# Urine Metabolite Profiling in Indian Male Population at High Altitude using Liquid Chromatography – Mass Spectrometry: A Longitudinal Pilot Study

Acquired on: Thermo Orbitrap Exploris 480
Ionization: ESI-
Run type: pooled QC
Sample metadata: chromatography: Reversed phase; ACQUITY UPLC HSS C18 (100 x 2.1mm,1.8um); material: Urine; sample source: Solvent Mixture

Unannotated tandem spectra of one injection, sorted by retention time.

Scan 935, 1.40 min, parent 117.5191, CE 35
73.0293 100
74.0326 3
99.0084 9

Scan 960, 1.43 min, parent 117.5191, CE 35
73.0293 100
74.0326 3
99.0084 5

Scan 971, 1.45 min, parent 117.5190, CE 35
73.0292 100
74.0326 3

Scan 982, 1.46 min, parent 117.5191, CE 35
73.0293 100
74.0326 3

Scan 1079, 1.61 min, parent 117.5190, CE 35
73.0293 100
74.0326 3

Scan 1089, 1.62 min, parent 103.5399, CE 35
57.0344 100
73.0292 56
74.0245 6

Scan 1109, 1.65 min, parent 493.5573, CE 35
152.0712 7
232.0277 100
233.0312 7
260.0225 16

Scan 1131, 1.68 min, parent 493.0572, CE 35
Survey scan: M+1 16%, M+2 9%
152.0711 7
232.0275 100
233.0311 7
260.0224 16

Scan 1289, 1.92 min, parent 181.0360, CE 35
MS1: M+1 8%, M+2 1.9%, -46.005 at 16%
108.0451 16
138.0556 100
181.0362 4

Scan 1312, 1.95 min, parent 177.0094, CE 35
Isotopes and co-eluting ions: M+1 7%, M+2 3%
47.9674 35
56.0140 4
63.9622 4
73.9829 4
77.0392 4
99.9859 6
115.0092 13
134.0607 100

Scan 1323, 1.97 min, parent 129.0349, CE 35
85.0292 100
101.0239 3
113.9955 9
129.0383 9

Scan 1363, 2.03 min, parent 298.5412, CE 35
63.9622 4
78.9856 100
84.0452 3
162.0224 15
168.9991 5

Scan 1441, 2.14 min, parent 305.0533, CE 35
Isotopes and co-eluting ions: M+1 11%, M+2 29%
137.0351 100
138.0386 5

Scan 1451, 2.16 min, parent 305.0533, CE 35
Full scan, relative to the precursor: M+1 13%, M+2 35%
137.0352 100
138.0386 4

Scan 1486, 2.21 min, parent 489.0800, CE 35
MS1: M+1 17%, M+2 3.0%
79.9570 5
80.9649 9
89.0064 8
139.0397 11
218.9960 100
219.9997 7

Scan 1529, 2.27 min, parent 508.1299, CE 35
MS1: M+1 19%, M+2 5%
181.0359 100
182.0399 5

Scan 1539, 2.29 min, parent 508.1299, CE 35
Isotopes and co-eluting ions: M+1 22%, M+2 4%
138.0305 4
181.0360 100
182.0400 5

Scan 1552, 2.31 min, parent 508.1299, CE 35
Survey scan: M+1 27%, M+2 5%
138.0304 4
181.0359 100
182.0399 5

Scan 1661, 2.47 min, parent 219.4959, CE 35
79.9571 26
80.9648 20
124.0162 27
139.0396 100
140.0429 8
203.9727 5

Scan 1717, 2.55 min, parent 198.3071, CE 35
74.0245 5
155.1073 3
160.8415 36
162.8385 100

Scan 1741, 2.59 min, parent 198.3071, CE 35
74.0244 3
160.8415 41
162.8385 100

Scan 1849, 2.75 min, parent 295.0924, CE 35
164.0571 100
165.0609 5

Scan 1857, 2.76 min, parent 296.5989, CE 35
164.0572 100
165.0611 5

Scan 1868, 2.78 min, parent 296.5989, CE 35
164.0571 100
165.0610 5

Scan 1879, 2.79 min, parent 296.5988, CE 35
164.0572 100
165.0609 5

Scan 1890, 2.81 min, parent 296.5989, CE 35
164.0571 100
165.0610 5

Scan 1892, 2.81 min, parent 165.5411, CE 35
108.0199 100
123.0323 6
124.0400 49
126.0305 12

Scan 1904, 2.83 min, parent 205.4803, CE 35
79.9570 10
123.0084 8
125.0240 100
126.0273 6

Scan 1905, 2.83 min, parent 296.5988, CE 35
164.0572 100
165.0608 6

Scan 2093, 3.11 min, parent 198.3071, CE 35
74.0245 7
131.0346 4
160.8414 39
162.8385 100

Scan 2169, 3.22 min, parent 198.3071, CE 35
74.0244 4
136.0763 6
160.8415 35
162.8385 100

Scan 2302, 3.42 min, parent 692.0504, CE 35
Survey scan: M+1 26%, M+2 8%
150.0554 7
230.0119 100
231.0151 7

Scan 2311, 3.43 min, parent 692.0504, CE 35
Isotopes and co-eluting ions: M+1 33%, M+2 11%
150.0554 7
230.0119 100
231.0152 7

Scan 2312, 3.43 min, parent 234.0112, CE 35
79.9571 14
96.9597 6
109.0291 4
138.0320 5
150.0556 5
151.0589 52
152.0616 3
153.0189 54
153.0553 100
154.0223 5
154.0584 9
203.0013 5
234.0150 4

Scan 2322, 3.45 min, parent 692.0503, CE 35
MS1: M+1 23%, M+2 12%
150.0554 7
226.3831 6
230.0119 100
231.0152 7

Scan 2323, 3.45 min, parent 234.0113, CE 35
79.9570 15
96.9597 6
109.0293 3
138.0318 5
150.0555 5
151.0589 45
153.0189 44
153.0552 100
154.0585 8
203.0012 6
234.0152 3

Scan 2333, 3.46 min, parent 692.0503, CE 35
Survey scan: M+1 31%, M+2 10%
150.0555 7
230.0119 100
231.0154 8

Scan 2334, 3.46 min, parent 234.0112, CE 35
79.9570 14
96.9597 6
109.0290 3
138.0319 4
150.0555 5
151.0589 47
152.0615 3
153.0188 47
153.0552 100
154.0224 4
154.0585 8
203.0012 7
234.0142 4

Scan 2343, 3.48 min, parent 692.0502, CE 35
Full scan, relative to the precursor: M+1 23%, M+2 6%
150.0555 6
230.0119 100
231.0153 6

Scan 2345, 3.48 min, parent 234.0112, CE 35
79.9570 15
96.9597 6
109.0291 5
138.0318 4
150.0556 6
151.0589 47
152.0612 4
153.0189 54
153.0552 100
154.0223 5
154.0586 8
203.0013 5
234.0142 3

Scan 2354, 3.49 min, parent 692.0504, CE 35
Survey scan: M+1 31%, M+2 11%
150.0553 7
226.3858 8
230.0119 100
231.0154 7

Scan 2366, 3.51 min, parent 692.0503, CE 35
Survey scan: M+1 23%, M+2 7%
150.0553 8
230.0119 100
231.0151 7

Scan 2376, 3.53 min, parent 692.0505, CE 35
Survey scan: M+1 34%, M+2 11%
150.0554 7
226.3893 9
230.0119 100
231.0155 7

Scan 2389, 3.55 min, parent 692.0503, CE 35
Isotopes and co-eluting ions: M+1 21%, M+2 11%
150.0554 7
226.3893 10
230.0119 100
231.0153 6

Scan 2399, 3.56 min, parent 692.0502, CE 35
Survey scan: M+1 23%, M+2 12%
150.0555 8
230.0119 100
231.0155 7

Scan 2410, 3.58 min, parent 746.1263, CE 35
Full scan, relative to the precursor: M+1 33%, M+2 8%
150.0554 7
230.0119 100
231.0153 6

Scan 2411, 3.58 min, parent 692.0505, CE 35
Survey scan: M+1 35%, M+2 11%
150.0555 8
230.0119 100
231.0153 6

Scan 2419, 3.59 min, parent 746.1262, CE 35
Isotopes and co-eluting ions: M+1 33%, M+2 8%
150.0554 6
230.0119 100
231.0155 7

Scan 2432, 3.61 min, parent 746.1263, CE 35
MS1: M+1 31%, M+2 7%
150.0554 7
230.0119 100
231.0154 7

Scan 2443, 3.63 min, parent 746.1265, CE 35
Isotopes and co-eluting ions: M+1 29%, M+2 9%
150.0555 6
230.0119 100
231.0152 7

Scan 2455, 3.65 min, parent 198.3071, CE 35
74.0244 4
160.8415 41
162.8385 100

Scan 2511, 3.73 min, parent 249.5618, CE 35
135.0308 100
136.0342 5
169.0137 25

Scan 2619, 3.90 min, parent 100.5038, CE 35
56.0140 100
60.9567 45
72.9929 86
73.0294 46
91.0817 48

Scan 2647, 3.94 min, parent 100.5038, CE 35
45.6526 14
55.2806 16
60.7363 13
68.8640 18
72.3491 12
72.9928 100
74.3975 17
81.8555 15
82.2817 16

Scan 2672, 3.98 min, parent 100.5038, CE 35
57.0344 10
72.9929 100
73.0293 11

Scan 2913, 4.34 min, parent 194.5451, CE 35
93.0341 7
138.0300 4
150.0555 20
180.0281 100

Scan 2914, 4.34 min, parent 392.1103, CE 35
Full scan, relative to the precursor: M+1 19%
113.0240 5
172.9906 21
180.0282 4
195.0515 100
196.0552 7

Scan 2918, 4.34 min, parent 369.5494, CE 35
93.0342 13
172.9907 100
173.9943 6

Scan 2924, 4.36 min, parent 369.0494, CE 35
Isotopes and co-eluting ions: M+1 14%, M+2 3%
93.0342 13
172.9907 100
173.9942 6

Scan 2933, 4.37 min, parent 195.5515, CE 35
151.0589 5
151.0761 6
159.1794 3
160.8415 100
180.0282 69
181.0316 4

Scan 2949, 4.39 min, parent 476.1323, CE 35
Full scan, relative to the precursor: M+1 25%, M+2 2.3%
93.0342 8
172.9907 100
173.9943 5

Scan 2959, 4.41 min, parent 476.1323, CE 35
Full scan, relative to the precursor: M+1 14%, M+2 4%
93.0341 8
172.9907 100
173.9942 5

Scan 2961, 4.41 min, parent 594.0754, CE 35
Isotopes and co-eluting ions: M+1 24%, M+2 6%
93.0342 4
172.9907 100
173.9942 8

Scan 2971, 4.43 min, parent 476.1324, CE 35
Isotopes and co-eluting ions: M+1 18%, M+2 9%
93.0342 10
172.9906 100
173.9944 5

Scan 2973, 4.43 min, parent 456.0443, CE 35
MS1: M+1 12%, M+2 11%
93.0342 13
172.9907 100
173.9944 5

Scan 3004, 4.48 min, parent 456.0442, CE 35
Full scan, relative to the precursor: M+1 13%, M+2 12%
93.0342 15
172.9907 100
173.9944 4
261.0067 5

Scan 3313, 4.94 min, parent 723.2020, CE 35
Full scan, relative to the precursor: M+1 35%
113.0239 4
118.0504 5
182.0274 100
183.0307 4

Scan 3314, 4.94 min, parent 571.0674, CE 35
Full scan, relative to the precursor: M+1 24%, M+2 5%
179.0343 73
180.0379 4
182.0275 8
258.9908 100
259.9688 3
259.9937 9

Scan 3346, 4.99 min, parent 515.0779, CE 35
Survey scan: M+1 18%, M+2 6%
79.9570 11
108.0213 5
123.0447 21
144.0450 3
203.0011 100
204.0043 6

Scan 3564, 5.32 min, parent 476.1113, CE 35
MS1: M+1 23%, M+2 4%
79.9570 11
80.9648 14
132.0448 4
212.0014 100
213.0047 6

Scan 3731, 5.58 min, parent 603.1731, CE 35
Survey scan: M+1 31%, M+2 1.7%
123.0447 14
203.0011 100
204.0046 6

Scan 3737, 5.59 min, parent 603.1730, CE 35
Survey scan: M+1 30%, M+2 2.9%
123.0447 14
203.0011 100
204.0046 8

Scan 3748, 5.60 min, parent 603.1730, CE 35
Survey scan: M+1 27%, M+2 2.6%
123.0447 15
203.0011 100
204.0047 5

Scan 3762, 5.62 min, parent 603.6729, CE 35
123.0447 15
203.0012 100
204.0046 6
